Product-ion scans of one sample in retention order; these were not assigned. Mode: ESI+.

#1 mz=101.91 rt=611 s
81.38,79 / 90.30,100 / 99.15,12

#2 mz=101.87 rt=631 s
81.36,79 / 90.29,100 / 99.14,11 /
101.87,3

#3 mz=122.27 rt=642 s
78.88,2 / 80.77,5 / 101.87,100 /
104.79,4 / 110.16,11 / 110.80,14

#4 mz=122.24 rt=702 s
78.78,5 / 80.81,8 / 101.86,100 /
104.91,7 / 110.07,11 / 110.83,13

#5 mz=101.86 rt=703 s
81.36,93 / 90.33,100 / 99.21,10 /
101.95,2

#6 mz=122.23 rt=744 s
78.90,5 / 80.82,11 / 100.84,2 /
101.81,100 / 104.87,7 / 110.07,12 /
110.79,13 / 122.05,2

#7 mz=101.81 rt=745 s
81.36,81 / 90.31,100 / 99.13,14 /
101.96,3

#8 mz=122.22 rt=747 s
78.87,5 / 80.84,10 / 101.79,100 /
104.87,6 / 110.02,12 / 110.79,13

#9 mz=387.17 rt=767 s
118.93,20 / 126.97,29 / 137.01,6 /
144.94,14 / 203.00,7 / 233.11,19 /
245.13,17 / 263.09,57 / 265.12,36 /
281.20,100 / 283.26,3 / 369.15,27

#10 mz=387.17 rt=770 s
118.95,21 / 126.90,32 / 136.98,5 /
145.00,8 / 173.01,2 / 203.16,6 /
214.93,4 / 233.06,25 / 245.08,12 /
263.09,58 / 265.19,24 / 281.09,100 /
283.22,2 / 369.17,32

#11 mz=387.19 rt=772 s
118.94,14 / 126.95,23 / 136.95,5 /
144.94,11 / 203.01,4 / 233.08,12 /
245.09,16 / 263.15,45 / 265.18,24 /
281.18,100 / 369.34,29

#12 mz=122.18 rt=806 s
78.82,9 / 80.73,25 / 93.89,7 /
100.96,5 / 101.90,100 / 104.92,13 /
109.70,11 / 110.66,22

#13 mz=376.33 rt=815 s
209.05,20 / 210.14,4 / 219.15,3 /
275.25,7 / 292.34,12 / 293.23,82 /
302.22,100 / 358.26,30

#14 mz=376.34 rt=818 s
209.05,21 / 210.06,5 / 219.10,4 /
275.25,6 / 292.34,14 / 293.21,79 /
302.28,100 / 358.37,29

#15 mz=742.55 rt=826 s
407.30,2 / 449.42,15 / 461.35,7 /
621.63,3 / 639.46,14 / 657.51,81 /
675.50,100 / 689.60,2

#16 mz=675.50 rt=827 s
265.21,4 / 331.21,3 / 405.29,4 /
447.50,2 / 449.41,8 / 461.45,11 /
497.47,2 / 515.53,9 / 603.44,2 /
621.62,10 / 639.63,25 / 657.52,100

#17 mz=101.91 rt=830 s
81.34,83 / 90.32,100 / 99.09,12 /
101.72,3

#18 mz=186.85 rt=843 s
96.82,20 / 114.84,55 / 124.87,48 /
135.89,3 / 140.92,7 / 142.77,46 /
145.87,100 / 163.84,24

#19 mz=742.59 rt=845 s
449.39,15 / 461.46,6 / 621.60,2 /
639.59,11 / 657.51,79 / 675.48,100 /
689.53,3 / 693.59,2 / 707.47,3

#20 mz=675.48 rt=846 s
265.30,4 / 387.20,3 / 405.36,3 /
449.37,11 / 461.48,7 / 495.40,2 /
497.42,3 / 515.44,10 / 603.54,3 /
621.61,11 / 639.50,26 / 657.55,100

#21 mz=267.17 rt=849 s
82.91,3 / 94.94,4 / 112.93,15 /
118.84,100 / 130.96,20 / 137.02,17 /
191.00,2 / 249.13,83

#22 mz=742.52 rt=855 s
349.32,2 / 449.44,16 / 461.43,6 /
621.59,3 / 639.49,11 / 657.51,75 /
675.47,100 / 689.54,3 / 707.46,3

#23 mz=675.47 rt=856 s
265.27,4 / 349.37,2 / 387.31,3 /
405.27,6 / 449.36,10 / 461.47,9 /
497.43,2 / 515.39,10 / 603.57,3 /
621.64,8 / 639.58,33 / 657.51,100

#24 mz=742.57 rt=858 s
449.29,14 / 461.45,6 / 621.54,2 /
639.60,11 / 657.54,73 / 675.46,100 /
689.44,3 / 707.43,2

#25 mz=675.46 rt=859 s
265.25,4 / 331.24,2 / 387.32,3 /
405.42,5 / 449.41,14 / 461.45,9 /
497.45,3 / 513.46,3 / 515.47,7 /
603.58,3 / 621.55,11 / 639.58,31 /
657.52,100

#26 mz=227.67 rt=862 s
85.92,4 / 168.93,3 / 181.07,3 /
182.14,2 / 186.84,100 / 191.09,19 /
199.07,2 / 204.75,2 / 209.03,23 /
210.14,4

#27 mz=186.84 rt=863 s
96.80,18 / 114.87,54 / 124.83,50 /
135.89,6 / 140.82,10 / 142.88,51 /
145.78,100 / 158.85,2 / 163.84,29

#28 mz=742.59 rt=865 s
449.41,16 / 461.38,5 / 621.54,3 /
639.57,13 / 657.50,74 / 675.55,100 /
689.44,4 / 707.37,4

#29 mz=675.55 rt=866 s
265.25,4 / 331.26,2 / 349.23,3 /
405.28,5 / 449.38,12 / 461.33,8 /
497.38,3 / 513.40,3 / 515.47,7 /
603.55,3 / 621.61,12 / 639.46,29 /
657.53,100

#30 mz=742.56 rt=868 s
407.41,2 / 449.33,15 / 461.46,5 /
621.57,3 / 639.50,12 / 657.52,74 /
675.50,100 / 689.45,3 / 707.48,3

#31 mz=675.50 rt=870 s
265.26,6 / 331.26,3 / 387.23,2 /
405.34,6 / 449.37,14 / 461.40,7 /
513.48,3 / 515.48,8 / 585.76,2 /
603.56,5 / 621.54,8 / 639.52,32 /
657.58,100

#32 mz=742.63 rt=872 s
449.36,16 / 461.36,5 / 621.60,3 /
639.56,12 / 657.48,76 / 675.50,100 /
689.60,4 / 707.45,2

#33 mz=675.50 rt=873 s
265.25,5 / 331.27,3 / 405.41,4 /
449.28,12 / 461.44,8 / 497.39,3 /
515.49,7 / 603.60,3 / 621.58,12 /
639.62,30 / 657.54,100

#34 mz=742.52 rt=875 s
349.25,2 / 407.38,2 / 449.37,16 /
461.46,6 / 621.58,3 / 639.54,13 /
657.48,77 / 675.48,100 / 689.42,3 /
707.35,3

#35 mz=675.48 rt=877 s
265.21,7 / 331.26,2 / 405.32,4 /
447.41,2 / 449.40,10 / 461.37,9 /
513.42,3 / 515.47,6 / 603.63,2 /
621.57,12 / 639.60,32 / 657.54,100

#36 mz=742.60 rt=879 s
449.31,16 / 461.44,5 / 621.50,2 /
639.57,12 / 657.48,76 / 675.48,100 /
689.49,3 / 707.38,3

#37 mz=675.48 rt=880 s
265.10,4 / 331.25,3 / 387.26,2 /
405.36,4 / 431.29,2 / 449.40,9 /
461.45,8 / 497.41,4 / 515.45,6 /
603.47,3 / 621.59,12 / 639.57,28 /
657.61,100

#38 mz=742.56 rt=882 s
449.31,14 / 461.40,4 / 621.56,3 /
639.51,12 / 657.48,75 / 675.47,100 /
689.51,3 / 707.46,2

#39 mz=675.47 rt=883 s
265.14,4 / 331.34,2 / 387.17,3 /
405.35,4 / 449.40,11 / 461.49,8 /
515.49,7 / 603.67,4 / 621.49,12 /
639.50,32 / 657.58,100

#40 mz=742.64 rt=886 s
349.18,2 / 407.39,2 / 449.32,13 /
461.39,4 / 621.60,2 / 639.49,11 /
657.60,74 / 675.53,100 / 689.45,4 /
693.54,2 / 707.46,3

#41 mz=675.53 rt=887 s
265.18,4 / 349.27,2 / 387.24,3 /
405.32,4 / 447.42,2 / 449.42,13 /
461.47,7 / 497.49,3 / 515.49,9 /
603.45,4 / 621.56,11 / 639.48,28 /
657.58,100

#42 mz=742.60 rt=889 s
449.42,15 / 461.43,4 / 639.45,12 /
657.50,72 / 675.48,100 / 689.43,3 /
707.29,2

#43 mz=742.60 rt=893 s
407.33,2 / 449.41,15 / 461.48,6 /
621.59,3 / 639.54,12 / 657.51,72 /
675.46,100 / 689.51,3

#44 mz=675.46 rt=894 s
265.16,6 / 331.32,2 / 405.30,4 /
443.39,2 / 449.35,10 / 461.43,8 /
513.31,2 / 515.49,8 / 603.64,2 /
621.61,11 / 639.53,33 / 657.58,100

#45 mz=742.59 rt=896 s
449.43,14 / 461.45,4 / 639.47,13 /
657.59,71 / 675.51,100 / 689.53,4 /
707.36,3

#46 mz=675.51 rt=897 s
265.16,5 / 331.30,4 / 387.27,2 /
405.35,5 / 449.44,17 / 461.33,8 /
497.44,2 / 513.47,2 / 515.49,7 /
603.61,4 / 621.58,14 / 639.60,29 /
657.57,100

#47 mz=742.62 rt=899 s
449.37,14 / 461.38,4 / 621.53,2 /
639.50,10 / 657.52,71 / 675.56,100 /
689.41,4

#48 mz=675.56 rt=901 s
265.17,5 / 405.34,6 / 449.38,12 /
461.40,12 / 513.52,2 / 515.49,9 /
603.62,3 / 621.65,12 / 639.59,29 /
657.51,100

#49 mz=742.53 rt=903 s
449.41,14 / 461.33,4 / 621.62,2 /
639.57,12 / 657.52,70 / 675.48,100 /
689.18,2 / 707.48,3

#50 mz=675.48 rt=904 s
265.20,6 / 331.29,3 / 349.30,3 /
387.32,2 / 405.40,6 / 449.43,14 /
461.40,8 / 497.41,3 / 515.53,6 /
603.58,3 / 621.55,13 / 639.56,27 /
657.60,100

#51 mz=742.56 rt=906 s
449.31,13 / 461.40,5 / 639.49,11 /
657.48,66 / 675.50,100 / 689.50,4 /
707.32,3

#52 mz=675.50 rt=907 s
265.22,5 / 331.30,2 / 349.21,2 /
405.31,6 / 413.36,2 / 431.44,2 /
449.43,10 / 461.42,9 / 497.53,2 /
515.37,6 / 621.60,11 / 639.51,32 /
657.55,100

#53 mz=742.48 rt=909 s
407.36,2 / 449.45,13 / 461.37,4 /
639.48,11 / 657.50,73 / 675.51,100 /
689.53,4 / 707.39,3

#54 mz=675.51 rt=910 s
265.12,4 / 331.29,2 / 405.40,5 /
449.34,12 / 461.37,8 / 479.51,2 /
513.45,2 / 515.51,10 / 603.53,4 /
621.49,10 / 639.61,33 / 657.51,100

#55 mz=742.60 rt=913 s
449.41,13 / 461.39,4 / 621.53,2 /
639.48,12 / 657.56,72 / 675.48,100 /
689.50,4 / 707.54,3

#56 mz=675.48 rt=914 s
265.23,5 / 331.30,3 / 349.33,2 /
387.37,2 / 405.39,4 / 449.41,11 /
461.42,7 / 515.50,8 / 603.54,3 /
621.53,13 / 639.58,31 / 657.60,100

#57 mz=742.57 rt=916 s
449.37,13 / 461.44,5 / 639.48,11 /
657.51,71 / 675.49,100 / 689.52,4 /
707.56,2

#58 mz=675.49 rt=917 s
265.19,6 / 349.39,2 / 405.30,6 /
449.42,14 / 461.39,9 / 487.37,3 /
515.46,8 / 603.61,4 / 621.58,13 /
639.52,35 / 657.52,100

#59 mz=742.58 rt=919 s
449.41,12 / 461.39,4 / 639.56,11 /
657.51,68 / 675.49,100 / 689.42,4 /
707.40,3

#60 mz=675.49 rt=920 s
265.18,5 / 405.26,5 / 407.29,2 /
449.37,10 / 461.35,7 / 515.50,7 /
603.60,3 / 621.60,11 / 639.56,28 /
657.51,100

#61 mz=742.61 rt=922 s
449.42,12 / 461.44,4 / 639.50,11 /
657.56,69 / 675.52,100 / 689.43,4 /
707.48,3

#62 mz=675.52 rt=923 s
265.25,5 / 405.31,3 / 431.36,3 /
449.39,11 / 461.45,8 / 497.48,2 /
513.57,2 / 515.51,7 / 603.59,3 /
621.56,12 / 639.59,25 / 657.56,100

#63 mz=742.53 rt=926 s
407.44,2 / 449.35,12 / 461.38,5 /
621.60,3 / 639.51,11 / 657.48,73 /
675.48,100 / 689.50,4 / 707.38,4

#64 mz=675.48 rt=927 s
265.26,3 / 349.33,2 / 405.37,6 /
449.35,13 / 461.43,7 / 487.49,2 /
497.53,5 / 515.44,8 / 603.63,4 /
621.49,10 / 639.51,34 / 657.54,100

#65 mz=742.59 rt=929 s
449.42,12 / 461.39,4 / 621.53,3 /
639.54,10 / 657.48,66 / 675.48,100 /
689.38,4 / 707.46,3

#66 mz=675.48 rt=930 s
265.24,7 / 349.33,2 / 387.32,3 /
405.42,5 / 431.23,3 / 449.35,11 /
461.31,7 / 497.52,3 / 513.42,2 /
515.48,7 / 603.58,4 / 621.59,11 /
639.55,29 / 657.52,100

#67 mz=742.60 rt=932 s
449.31,13 / 461.42,4 / 621.57,2 /
639.46,10 / 657.50,70 / 675.50,100 /
689.48,5 / 707.36,3

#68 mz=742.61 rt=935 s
449.41,13 / 461.39,4 / 621.52,2 /
639.58,12 / 657.49,66 / 675.49,100 /
689.46,3 / 707.41,3

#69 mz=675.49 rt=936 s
265.22,4 / 349.24,2 / 405.37,4 /
449.41,13 / 461.43,6 / 497.40,2 /
513.43,2 / 515.48,8 / 603.69,3 /
621.57,14 / 639.58,36 / 657.62,100

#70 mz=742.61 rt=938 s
407.30,2 / 449.31,13 / 461.37,4 /
621.62,2 / 639.59,11 / 657.49,68 /
675.51,100 / 689.60,3 / 707.37,3

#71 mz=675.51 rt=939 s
265.20,5 / 331.27,2 / 405.29,4 /
449.39,10 / 461.43,8 / 497.47,3 /
515.57,5 / 603.57,3 / 621.64,11 /
639.58,31 / 657.60,100

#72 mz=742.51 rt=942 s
407.42,2 / 449.38,18 / 461.40,6 /
621.58,2 / 639.59,12 / 657.50,77 /
675.48,100 / 689.43,4 / 707.40,3

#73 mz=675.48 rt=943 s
265.16,6 / 331.34,3 / 405.41,4 /
431.37,3 / 449.45,10 / 461.45,9 /
497.55,3 / 515.34,8 / 603.53,3 /
621.52,16 / 639.57,27 / 657.61,100

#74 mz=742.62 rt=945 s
449.42,15 / 461.36,5 / 639.60,12 /
657.48,76 / 675.50,100 / 689.56,4 /
707.57,2

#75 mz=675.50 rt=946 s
265.24,4 / 349.34,3 / 387.46,2 /
405.36,4 / 431.51,2 / 449.42,10 /
461.45,11 / 515.40,9 / 603.55,3 /
621.56,11 / 639.52,37 / 657.53,100

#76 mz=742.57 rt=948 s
407.34,2 / 449.31,16 / 461.37,6 /
621.58,2 / 639.51,12 / 657.53,79 /
675.47,100 / 689.49,3 / 707.34,3

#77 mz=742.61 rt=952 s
349.29,2 / 407.42,2 / 449.41,16 /
461.44,5 / 639.55,13 / 657.53,78 /
675.49,100 / 689.39,3 / 707.55,2

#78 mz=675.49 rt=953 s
265.22,5 / 387.34,2 / 405.33,3 /
449.29,11 / 461.36,8 / 487.56,3 /
515.40,8 / 585.66,2 / 603.56,4 /
621.51,14 / 639.59,34 / 657.53,100

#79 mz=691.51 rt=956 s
217.04,19 / 221.19,22 / 233.21,19 /
235.23,15 / 277.32,100 / 279.17,23 /
299.22,26 / 303.23,17 / 309.18,23 /
321.35,68 / 343.32,16 / 579.48,75 /
603.57,37 / 647.50,41

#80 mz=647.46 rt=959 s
233.14,25 / 235.06,17 / 255.15,10 /
265.16,12 / 277.19,100 / 299.20,13 /
309.31,9 / 321.31,45 / 343.34,10 /
427.37,8 / 491.44,8 / 535.38,55 /
559.44,21 / 603.52,31

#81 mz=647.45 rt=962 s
221.13,9 / 233.28,25 / 235.15,17 /
265.19,12 / 277.21,100 / 321.29,45 /
343.30,9 / 353.28,13 / 447.23,16 /
515.37,9 / 535.42,58 / 559.52,16 /
603.56,18 / 629.55,9

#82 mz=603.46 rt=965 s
191.09,10 / 221.10,17 / 233.23,31 /
235.04,11 / 277.28,100 / 279.14,13 /
299.29,17 / 303.28,9 / 321.29,51 /
403.32,32 / 447.43,10 / 491.39,79 /
515.50,31 / 559.51,28

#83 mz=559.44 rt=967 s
165.02,7 / 177.01,13 / 221.17,9 /
233.12,15 / 235.11,16 / 255.18,9 /
277.24,89 / 279.22,7 / 321.24,18 /
359.28,16 / 403.36,11 / 447.40,100 /
471.39,17 / 515.47,19

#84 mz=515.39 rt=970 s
165.02,4 / 177.09,6 / 191.04,4 /
209.08,12 / 233.24,9 / 235.02,4 /
277.27,27 / 279.24,5 / 315.25,11 /
321.29,30 / 359.28,7 / 403.36,100 /
427.41,5 / 471.47,5

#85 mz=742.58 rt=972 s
349.37,2 / 407.36,2 / 449.41,14 /
461.45,5 / 621.50,3 / 639.50,11 /
657.54,69 / 675.56,100 / 689.39,4 /
707.46,3

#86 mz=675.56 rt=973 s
265.19,4 / 387.33,3 / 405.37,3 /
431.32,2 / 449.43,10 / 461.45,9 /
487.41,2 / 515.53,8 / 603.61,3 /
621.57,12 / 639.53,25 / 657.56,100

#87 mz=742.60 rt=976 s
449.32,14 / 461.38,5 / 639.50,10 /
657.48,70 / 675.50,100 / 689.51,4 /
707.34,4

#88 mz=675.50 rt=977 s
265.20,5 / 331.34,3 / 349.29,2 /
387.38,2 / 405.28,4 / 431.44,3 /
449.29,11 / 461.43,9 / 497.50,4 /
515.45,6 / 603.48,2 / 621.61,12 /
639.55,29 / 657.60,100

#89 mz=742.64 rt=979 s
449.39,14 / 461.36,5 / 639.57,11 /
657.52,71 / 675.46,100 / 689.37,4 /
707.45,3

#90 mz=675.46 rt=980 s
265.23,3 / 405.38,5 / 431.46,2 /
449.37,11 / 461.51,8 / 487.50,2 /
497.44,5 / 513.43,2 / 515.48,8 /
603.48,3 / 621.64,12 / 639.59,29 /
657.51,100

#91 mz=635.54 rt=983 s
221.09,39 / 223.10,15 / 265.16,20 /
309.15,52 / 353.29,50 / 397.24,21 /
399.10,14 / 441.43,24 / 459.36,41 /
503.61,21 / 529.17,31 / 547.51,37 /
573.49,13 / 591.51,100

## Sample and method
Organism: Celastrus orbiculatus
Acquired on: Thermo LTQ
Dataset: 20200424 Celastrace orbiculatus CBNU
Keywords: Dihydroagarofuran
